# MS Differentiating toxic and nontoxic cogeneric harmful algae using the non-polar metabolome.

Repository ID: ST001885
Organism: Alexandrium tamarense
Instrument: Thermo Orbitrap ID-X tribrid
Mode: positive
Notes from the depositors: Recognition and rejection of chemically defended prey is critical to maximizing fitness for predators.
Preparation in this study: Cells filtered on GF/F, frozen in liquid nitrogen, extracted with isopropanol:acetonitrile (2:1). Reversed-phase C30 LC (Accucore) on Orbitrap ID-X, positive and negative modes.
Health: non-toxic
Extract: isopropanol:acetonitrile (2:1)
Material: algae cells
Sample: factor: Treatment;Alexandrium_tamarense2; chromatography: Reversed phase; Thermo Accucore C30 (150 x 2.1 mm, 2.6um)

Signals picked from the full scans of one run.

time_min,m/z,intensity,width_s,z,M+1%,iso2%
7.41,1050.849,1.2e6,8,1,96,40
7.41,1063.852,7.0e5,3,-,-,-
7.42,918.755,5.4e6,4,-,-,-
7.42,862.750,3.0e6,11,-,-,-
7.42,868.739,2.6e6,4,1,69,-
7.42,748.661,9.3e5,6,1,43,-
7.43,912.765,3.4e6,21,-,-,-
7.43,1713.397,1.7e6,4,1,101,70
7.43,810.734,1.4e6,6,1,58,-
7.43,1768.368,1.0e6,3,1,89,67
7.43,1405.122,9.9e5,4,1,94,-
7.43,868.720,9.2e5,8,-,-,-
7.43,911.854,6.7e5,3,1,42,-
7.43,1763.413,3.1e6,4,1,124,82
7.43,946.786,2.0e6,4,1,60,-
7.43,173.448,1.2e6,6,-,-,-
7.43,1737.397,1.1e6,3,1,163,85
7.43,931.750,1.0e6,3,-,-,-
7.43,1431.138,9.7e5,4,1,87,63
7.43,897.838,8.0e5,5,1,71,-
7.43,932.771,7.5e5,6,-,-,-
7.43,796.739,6.7e5,6,-,-,-
7.43,911.653,6.5e5,4,1,81,-
7.44,712.645,4.7e6,4,1,41,14
7.44,919.758,3.8e6,4,1,32,-
7.44,776.677,3.8e6,4,1,47,12
7.44,945.694,3.4e6,5,1,75,-
7.44,938.781,2.6e6,5,1,75,-
7.44,1813.429,2.3e6,3,1,153,90
7.44,1787.413,1.9e6,3,1,108,-
7.44,969.774,1.6e6,4,1,38,-
7.44,896.770,1.2e6,6,1,82,-
7.44,1762.400,8.2e5,3,-,-,-
7.44,1863.445,8.1e5,2,1,78,99
7.44,335.258,7.2e5,4,-,-,-
7.45,928.739,4.4e6,5,1,53,15
7.45,852.708,4.0e6,5,1,73,14
7.45,919.747,1.8e6,4,-,-,-
7.45,1837.429,1.1e6,2,1,79,84
7.45,782.724,9.7e5,5,1,79,-
7.45,1377.383,8.8e5,3,1,113,-
7.45,1488.204,8.1e5,2,-,-,-
7.46,826.692,5.3e6,4,1,55,15
7.46,972.802,1.9e6,4,1,64,-
7.46,958.786,1.8e6,4,1,85,-
7.46,670.635,1.1e6,5,1,57,-
7.46,1494.077,6.6e5,6,1,94,-
7.47,866.781,2.0e6,3,1,52,19
7.47,892.796,1.3e6,4,1,53,-
7.47,950.760,8.6e5,3,1,58,-
7.47,893.663,6.5e5,4,1,76,-
7.48,1018.786,3.5e6,3,1,68,29
7.48,810.697,1.1e6,4,1,65,-
7.48,836.713,1.1e6,4,1,46,-
7.49,1068.802,4.3e6,3,1,86,36
7.49,884.771,4.3e6,3,1,55,17
7.49,940.797,2.2e6,4,1,71,-
7.49,898.786,2.1e6,4,1,69,-
7.49,1544.094,1.9e6,4,1,96,57
7.49,1431.000,1.9e6,3,1,83,45
7.49,808.739,1.3e6,3,1,61,-
7.49,819.648,1.3e6,4,1,75,-
7.49,842.724,8.5e5,2,1,65,-
7.49,822.755,7.3e5,5,-,-,-
7.49,1409.938,6.4e5,3,1,73,-
7.50,786.734,4.3e6,3,1,64,20
7.50,764.677,3.5e6,4,1,51,10
7.50,873.838,3.1e6,4,1,72,23
7.50,1062.849,2.9e6,3,1,83,32
7.50,950.802,2.4e6,4,1,68,17
7.50,887.855,2.4e6,3,1,62,19
7.50,1020.880,1.8e6,3,1,53,-
7.50,997.726,1.7e6,3,1,71,-
7.50,1076.864,1.5e6,3,1,103,41
7.50,792.687,9.2e5,3,1,51,-
7.50,1034.896,8.0e5,3,1,77,-
7.50,834.755,7.2e5,3,1,80,-
7.50,1106.838,6.6e5,5,1,78,-
7.51,734.588,1.1e6,3,1,56,-
7.51,1591.175,8.4e5,5,1,85,45
7.51,1020.802,7.4e5,3,-,-,-
7.53,871.679,5.5e6,4,1,68,19
7.53,921.774,1.2e6,4,1,88,-
7.54,976.833,3.7e6,3,1,67,-
7.54,895.749,1.9e6,4,-,-,-
7.54,920.770,1.3e6,3,-,-,-
7.54,1771.388,7.1e5,4,-,-,-
7.54,878.723,3.6e6,6,1,71,16
7.54,1765.429,2.6e6,3,1,89,75
7.54,1791.443,1.4e6,6,1,115,-
7.54,934.844,1.3e6,4,1,70,-
7.54,960.859,9.0e5,5,1,64,-
7.54,1821.403,7.5e5,3,-,-,-
7.55,864.766,4.2e6,5,1,59,-
7.55,1026.849,3.4e6,7,1,72,23
7.55,890.781,3.0e6,4,1,47,-
7.55,1444.062,2.3e6,4,1,73,43
7.55,1815.444,1.4e6,3,1,141,91
7.55,1841.460,1.1e6,3,1,128,75
7.55,788.654,8.2e5,4,-,-,-
7.55,845.721,7.3e5,7,1,55,-
7.56,1424.391,5.5e6,4,1,140,-
7.56,1470.077,2.4e6,4,1,79,45
7.56,840.765,1.6e6,6,1,54,23
7.56,1715.412,1.5e6,7,1,103,-
7.56,1044.802,1.4e6,3,1,78,31
7.56,930.755,9.5e5,10,-,-,-
7.56,1451.402,7.7e5,5,1,140,-
7.56,1475.200,7.6e5,4,1,78,-
7.56,1721.372,7.5e5,4,-,-,-
7.57,1689.397,2.1e6,3,1,161,82
7.57,848.734,1.7e6,4,1,64,-
7.57,846.755,1.5e6,4,1,58,-
7.57,980.770,1.2e6,4,1,85,-
7.57,1639.380,1.1e6,3,1,100,-
7.57,1739.412,1.0e6,4,1,153,109
7.57,1694.352,9.9e5,3,1,99,69
7.57,948.859,6.6e5,5,1,61,-
7.57,1228.969,6.3e5,7,-,-,-
7.58,1094.817,5.5e6,3,1,80,31
7.58,904.739,3.3e6,4,1,79,18
7.58,1613.366,2.2e6,3,1,122,85
7.58,898.786,1.9e6,6,1,74,-
7.58,1563.350,1.7e6,3,1,72,-
7.58,1588.354,1.1e6,2,-,-,-
7.58,545.456,7.6e5,3,-,-,-
7.58,1108.854,6.7e5,6,1,85,-
7.59,818.724,4.1e6,3,1,63,18
7.59,884.770,3.4e6,4,1,76,-
7.59,954.755,2.0e6,5,1,73,-
7.59,898.750,1.5e6,4,1,50,-
7.59,1663.381,9.6e5,4,1,144,-
7.59,839.754,9.2e5,8,-,-,-
7.59,882.755,7.2e5,4,-,-,-
7.59,931.758,6.9e5,17,1,51,-
7.59,495.441,6.6e5,4,-,-,-
7.60,845.663,5.0e6,4,1,49,22
7.60,812.734,2.4e6,5,1,53,19
7.60,869.742,2.0e6,3,-,-,-
7.60,828.708,1.4e6,10,1,68,25
7.60,819.648,1.2e6,3,1,69,-
7.60,1618.321,1.0e6,3,1,98,63
7.60,796.739,7.8e5,3,1,48,-
7.61,802.692,2.4e6,4,1,52,-
7.61,726.661,2.2e6,4,1,54,-
7.61,752.677,1.6e6,4,1,57,-
7.61,1407.137,1.1e6,4,1,86,-
7.61,1666.398,9.5e5,4,-,-,-
7.62,1433.153,3.3e6,4,1,90,47
7.62,866.781,2.1e6,5,1,55,20
7.62,995.789,1.4e6,3,-,-,-
7.62,871.737,1.4e6,4,1,38,-
7.62,1720.367,6.9e5,8,-,-,-
7.63,900.744,2.6e6,3,1,67,-
7.63,1459.168,1.6e6,4,1,102,46
7.63,1520.093,1.0e6,4,1,96,63
7.64,897.694,5.4e6,4,1,65,25
7.64,736.718,4.4e6,3,1,53,17
7.64,823.823,3.4e6,4,1,59,20
7.64,920.771,2.9e6,3,1,89,-
7.64,1772.398,8.4e5,5,1,87,-
7.65,1038.848,5.0e6,4,1,84,32
7.65,837.839,2.6e6,4,1,52,-
7.65,1817.460,2.0e6,3,1,120,85
7.65,1767.443,2.0e6,4,1,100,-
7.65,1843.474,1.4e6,4,1,124,-
7.65,1893.491,6.8e5,3,1,124,-
7.65,947.710,5.5e6,4,1,78,25
7.65,973.725,2.4e6,4,1,95,27
7.65,1053.867,2.3e6,4,1,44,-
7.65,1489.216,2.0e6,4,1,95,42
7.65,1455.032,1.6e6,4,1,116,70
7.65,996.801,1.3e6,4,-,-,-
7.65,971.791,1.1e6,4,-,-,-
7.65,1132.854,1.1e6,8,1,64,-
7.65,1515.231,9.6e5,4,1,127,45
7.65,1867.475,9.3e5,4,1,138,-
7.65,949.805,8.6e5,4,-,-,-
7.66,1070.817,4.3e6,3,1,65,30
7.66,1496.093,2.3e6,3,1,87,58
7.66,1458.078,1.9e6,4,1,94,38
7.66,1020.801,1.0e6,6,-,-,-
7.66,812.713,6.4e5,4,1,57,-
7.67,778.692,2.2e6,4,1,41,-
7.67,1484.093,1.3e6,4,1,68,51
7.67,878.723,1.1e6,3,1,60,-
7.68,1498.410,3.6e6,4,-,-,-
7.68,1120.833,1.4e6,4,1,82,24
7.68,772.649,1.2e6,4,1,64,-
7.68,1742.432,8.2e5,7,-,-,-
7.68,1526.422,6.5e5,3,1,107,-
7.69,1499.411,5.8e6,4,1,101,92
7.69,847.679,3.1e6,4,1,67,18
7.69,845.733,2.3e6,7,1,24,-
7.70,926.817,5.5e6,7,1,71,22
7.70,821.663,4.1e6,3,1,49,24
7.70,1572.124,2.9e6,4,1,94,53
7.70,854.723,1.9e6,10,1,65,22
7.70,788.749,1.6e6,5,1,58,-
7.70,1546.108,1.5e6,3,1,70,44
7.70,875.854,1.2e6,3,1,68,-
7.70,1038.885,1.2e6,4,1,72,-
7.70,1615.382,9.0e5,3,1,108,80
7.70,872.770,8.1e5,2,1,58,-
7.70,874.749,6.9e5,3,-,-,-
7.71,1668.416,2.6e6,3,1,40,22
7.71,890.781,2.4e6,3,1,62,-
7.71,875.701,8.4e5,3,-,-,-
7.71,767.711,7.3e5,5,-,-,-
7.71,1774.411,7.2e5,6,-,-,-
7.72,1717.429,2.0e6,4,1,125,-
7.72,1743.444,1.9e6,3,1,131,88
7.72,752.692,1.7e6,5,-,-,-
7.72,940.796,1.3e6,4,-,-,-
7.72,1693.425,1.1e6,9,1,101,77
7.73,1769.459,5.3e6,3,1,106,74
7.73,896.771,2.5e6,8,1,91,-
7.73,1667.412,1.4e6,5,-,-,-
7.73,1825.434,1.2e6,7,1,60,-
7.73,798.719,1.1e6,4,-,-,-
7.73,1793.460,1.1e6,5,1,101,-
7.73,973.805,1.0e6,4,-,-,-
7.73,766.708,9.0e5,6,-,-,-
7.73,1459.030,7.6e5,3,1,129,74
7.73,939.684,6.4e5,6,-,-,-
7.74,1028.864,3.8e6,6,1,62,31
7.74,902.760,3.4e6,5,1,79,-
7.74,1845.490,2.7e6,4,1,132,102
7.74,947.779,2.6e6,4,1,69,-
7.74,804.708,2.5e6,4,1,42,-
7.74,974.817,1.8e6,5,1,94,-
7.74,173.449,1.6e6,6,-,-,-
7.74,949.726,1.5e6,6,-,-,-
7.74,665.587,9.9e5,4,-,-,-
7.74,1591.382,9.0e5,4,1,134,49
7.74,573.488,8.6e5,6,-,-,-
7.74,959.781,7.8e5,5,1,80,-
7.75,1024.833,1.5e6,4,1,73,-
7.75,1641.397,1.4e6,7,1,128,-
7.75,1022.817,1.3e6,5,1,96,-
7.75,956.771,1.1e6,3,1,61,-
7.75,682.613,1.0e6,4,-,-,-
7.75,941.800,9.4e5,6,-,-,-
7.75,753.695,8.8e5,5,-,-,-
7.75,623.503,7.4e5,3,-,-,-
7.76,1014.848,5.8e6,4,1,67,37
7.76,824.770,3.9e6,4,1,50,23
7.76,1895.506,2.7e6,4,1,147,-
7.76,999.741,2.3e6,5,1,44,25
7.76,1945.522,1.8e6,3,1,86,74
7.76,1692.416,1.5e6,3,-,-,-
7.76,1824.430,1.2e6,5,-,-,-
7.76,896.761,1.2e6,7,-,-,-
7.76,978.849,9.2e5,4,-,-,-
7.76,1435.158,8.8e5,6,-,-,-
7.76,894.812,8.7e5,3,1,70,-
7.77,1078.880,3.7e6,4,1,77,31
7.77,1919.506,2.7e6,4,1,139,-
7.77,836.771,2.6e6,6,1,66,-
7.77,745.632,1.4e6,4,1,54,-
7.77,1446.077,1.2e6,5,1,92,75
7.77,960.802,7.7e5,7,-,-,-
7.77,982.785,6.7e5,6,-,-,-
7.77,880.739,1.9e6,6,1,60,-
7.77,850.786,1.5e6,6,1,64,-
7.77,698.666,1.4e6,4,1,52,-
7.77,173.448,1.4e6,4,-,-,-
7.77,986.817,8.1e5,3,1,84,-
7.77,1874.446,8.0e5,5,1,110,99
7.77,495.441,7.5e5,5,-,-,-
7.77,990.703,7.4e5,2,-,-,-
7.77,724.682,7.3e5,3,-,-,-
7.77,672.596,6.9e5,3,-,-,-
7.78,1134.870,3.2e6,7,1,84,-
7.78,950.729,1.1e6,6,-,-,-
7.78,1436.161,8.0e5,6,1,86,-
7.78,1926.470,7.0e5,3,-,-,-
7.80,762.734,8.6e5,4,-,-,-
7.81,876.802,5.5e6,4,1,60,23
7.81,1573.430,4.9e6,4,1,101,89
7.81,1572.429,3.1e6,4,-,-,-
7.81,873.694,3.1e6,10,-,-,-
7.81,820.739,2.1e6,4,1,78,22
7.81,1644.415,8.2e5,5,-,-,-
7.81,898.786,6.8e5,3,1,63,-
7.82,797.663,3.7e6,4,1,55,16
7.82,926.817,3.6e6,5,1,63,31
7.82,1600.441,8.9e5,3,1,93,86
7.82,1022.890,8.8e5,5,1,82,33
7.82,771.648,6.8e5,7,1,49,-
7.83,847.679,3.3e6,4,1,65,17
7.83,1498.109,1.5e6,6,1,111,52
7.83,871.758,8.9e5,3,-,-,-
7.83,1046.817,7.1e5,4,1,77,-
7.84,928.776,3.8e6,4,1,69,24
7.84,1161.889,1.4e6,10,-,-,-
7.85,856.739,2.1e6,4,-,-,-
7.85,492.405,1.5e6,8,1,38,-
7.85,909.731,6.2e5,3,1,65,27
7.86,922.777,5.3e6,3,1,17,-
7.86,478.389,4.0e6,7,-,-,-
7.86,1148.864,2.8e6,3,1,97,31
7.86,866.781,2.2e6,4,1,67,-
7.86,925.726,1.9e6,2,1,49,20
7.86,932.771,1.4e6,4,1,66,27
7.86,974.854,1.2e6,3,1,67,21
7.86,962.875,7.7e5,4,1,62,27
7.86,948.801,6.8e5,2,1,83,-
7.86,988.869,6.4e5,4,-,-,-
7.86,1141.841,6.3e5,4,1,66,-
7.87,880.718,2.4e6,4,1,78,20
7.87,990.849,2.3e6,3,1,66,23
7.87,892.797,2.1e6,6,1,50,-
7.87,906.755,2.1e6,6,1,60,-
7.87,1004.864,1.9e6,3,-,-,-
7.87,1160.885,1.6e6,10,-,-,-
7.87,975.741,1.5e6,3,1,79,29
7.87,1054.880,1.1e6,4,1,89,32
7.87,458.420,6.5e5,6,-,-,-
7.88,1136.885,2.6e6,8,1,79,-
7.88,946.777,2.1e6,4,1,27,-
7.88,1040.864,1.8e6,4,1,84,29
7.88,849.694,3.5e6,5,1,54,18
7.88,1072.833,1.0e6,4,1,71,34
7.89,847.749,3.6e6,4,1,27,-
7.89,876.765,1.5e6,4,1,54,-
7.89,950.817,1.3e6,4,-,-,-
7.89,901.805,1.0e6,5,-,-,-
7.89,859.750,8.6e5,4,1,60,-
7.89,848.752,6.9e5,4,-,-,-
7.90,1645.428,5.4e6,3,1,107,-
7.90,840.766,1.6e6,7,1,52,-
7.90,1624.368,1.4e6,4,1,89,62
7.90,1643.413,1.1e6,3,1,134,-
7.90,173.449,9.8e5,4,-,-,-
7.90,545.457,8.3e5,4,1,38,-
7.90,924.792,7.2e5,4,-,-,-
7.91,1745.460,4.1e6,3,1,139,-
7.91,874.786,2.1e6,4,1,79,-
7.91,1486.109,2.0e6,5,1,81,36
7.91,926.781,1.8e6,4,1,60,-
7.91,1700.399,1.6e6,4,1,127,69
7.91,1674.384,1.5e6,4,1,100,80
7.91,523.472,1.1e6,4,-,-,-
7.91,549.488,9.7e5,3,-,-,-
7.91,900.801,8.8e5,6,-,-,-
7.91,1650.383,7.9e5,4,1,152,68
7.91,860.771,7.6e5,5,1,73,-
7.91,1724.399,6.7e5,3,1,140,-
7.92,1719.444,3.3e6,3,1,111,108
7.92,1771.475,2.2e6,6,1,122,98
7.92,924.802,1.0e6,5,1,86,-
7.92,1750.415,9.6e5,4,1,124,67
7.93,899.710,5.8e6,7,1,63,-
7.93,873.694,5.7e6,5,1,71,24
7.93,846.755,3.1e6,3,1,86,-
7.93,1693.428,8.5e5,3,1,98,-
7.93,1513.463,7.8e5,4,1,102,78
7.94,780.708,2.0e6,4,-,-,-
7.94,830.724,1.9e6,8,1,53,-
7.94,857.743,1.6e6,10,-,-,-
7.94,1501.215,6.7e5,6,1,123,-
7.94,1675.458,6.6e5,4,1,76,-
7.95,1647.444,4.3e6,6,1,129,-
7.95,754.692,3.4e6,3,1,43,16
7.95,1646.447,2.4e6,3,-,-,-
7.95,766.650,1.9e6,5,1,70,26
7.95,1748.474,1.8e6,5,1,58,-
7.95,781.711,1.7e6,4,1,24,-
7.95,1475.200,1.5e6,4,1,114,52
7.95,173.448,1.1e6,3,-,-,-
7.95,279.159,8.6e5,5,-,-,-
7.95,1574.161,7.2e5,3,-,-,-
7.95,1777.434,6.6e5,7,-,-,-
7.96,764.749,5.2e6,4,1,44,16
7.96,790.765,3.5e6,4,1,55,19
7.96,851.854,2.9e6,4,1,57,24
7.96,1000.869,1.6e6,4,1,62,-
7.96,1024.869,1.3e6,3,1,51,-
7.96,536.438,1.3e6,6,1,38,-
7.96,1797.491,1.2e6,4,1,102,72
7.96,1014.885,8.7e5,4,-,-,-
7.96,824.770,8.2e5,3,-,-,-
7.97,1174.880,2.1e6,4,1,73,40
7.97,1774.494,1.6e6,7,1,87,36
7.97,976.833,7.0e5,4,-,-,-
7.98,877.870,2.6e6,4,1,55,24
7.98,899.789,2.0e6,5,-,-,-
7.98,1030.880,2.0e6,4,1,64,-
7.98,865.870,1.9e6,4,1,79,17
7.98,891.886,1.9e6,4,1,68,-
7.98,949.795,1.4e6,4,-,-,-
7.98,977.837,8.1e5,4,-,-,-
7.98,1829.466,7.1e5,3,-,-,-
7.98,1778.446,6.3e5,7,-,-,-
7.99,1162.901,2.7e6,7,1,89,38
7.99,1016.864,2.6e6,4,1,84,39
7.99,951.741,1.8e6,4,1,58,22
7.99,1823.507,1.3e6,4,1,171,79
7.99,806.724,1.1e6,7,1,68,-
